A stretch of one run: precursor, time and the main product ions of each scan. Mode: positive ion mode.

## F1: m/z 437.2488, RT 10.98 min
Ion m/z,Rel. Int.
123.0420,223
163.0730,314
193.0855,216
211.9113,196
237.1115,209
265.1004,364
308.1210,219
375.2907,209
379.1550,250
435.2172,999

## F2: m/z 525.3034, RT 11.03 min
Ion m/z,Rel. Int.
85.1012,165
125.0209,197
163.0701,182
179.0673,197
205.0435,191
249.1422,185
267.1214,205
312.9756,174
345.2528,168
351.1509,229
463.2656,208
522.5934,999
523.2712,996
523.5964,845

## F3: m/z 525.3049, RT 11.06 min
Ion m/z,Rel. Int.
209.0791,226
249.1094,193
266.1070,187
277.1365,298
358.1037,187
464.2253,210
522.5952,839
523.2427,501
523.5947,999

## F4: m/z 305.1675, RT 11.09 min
Ion m/z,Rel. Int.
80.9476,239
82.9440,208
97.1018,184
100.0755,155
111.1191,165
121.0614,154
123.0416,205
125.0218,244
137.0105,194
237.1091,263
247.0936,193
249.1096,662
251.1260,506
303.1428,999

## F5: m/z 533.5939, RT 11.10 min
Ion m/z,Rel. Int.
191.0688,349
254.2846,343
255.1170,367
282.2793,530
284.3317,662
293.1667,385
307.1078,361
343.2226,361
475.2581,445
531.2610,469
531.3901,999

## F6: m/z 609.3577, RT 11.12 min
Ion m/z,Rel. Int.
123.0445,246
132.9891,156
163.0697,158
181.0854,165
193.0463,132
226.9533,144
233.1070,172
251.1216,246
277.1413,151
323.1448,297
359.0226,232
423.1931,153
607.3212,999

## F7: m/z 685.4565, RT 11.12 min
Ion m/z,Rel. Int.
137.0584,611
209.0774,843
237.1113,999
311.1438,678
357.1391,462
409.2175,626
609.5161,433
667.5056,470
683.3382,768

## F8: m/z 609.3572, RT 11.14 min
Ion m/z,Rel. Int.
73.0280,161
148.9810,214
193.0834,216
205.0493,189
283.2582,169
307.1470,171
323.1426,156
553.2749,153
606.3194,151
606.4231,146
607.3210,999
607.3755,171
607.4128,211

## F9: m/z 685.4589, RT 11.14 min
Ion m/z,Rel. Int.
132.9869,937
267.1191,774
341.1598,799
367.1711,861
411.1934,799
683.3512,999
683.4541,762
683.6467,887

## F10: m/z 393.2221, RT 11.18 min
Ion m/z,Rel. Int.
120.0544,154
165.0522,192
209.0784,206
223.0919,260
335.2143,249
337.1638,173
339.2190,171
375.1765,181
391.2035,999

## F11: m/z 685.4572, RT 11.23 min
Ion m/z,Rel. Int.
74.1031,472
90.9778,999
104.9942,472
123.0398,528
191.0303,615
193.0090,575
215.0354,528
295.1163,480
450.9606,512
498.9541,639
682.4657,655
683.3290,496
683.5339,543
683.5789,719

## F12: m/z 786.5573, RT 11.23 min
Ion m/z,Rel. Int.
122.0960,89
124.0865,999
137.0587,50
311.1473,49
495.2632,115
496.2635,73
551.3240,121
552.3196,83
607.3905,337
608.3944,228
663.4493,337
664.4542,183
665.4644,94
701.0118,47

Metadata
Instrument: maXis
This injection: run type: blank
Data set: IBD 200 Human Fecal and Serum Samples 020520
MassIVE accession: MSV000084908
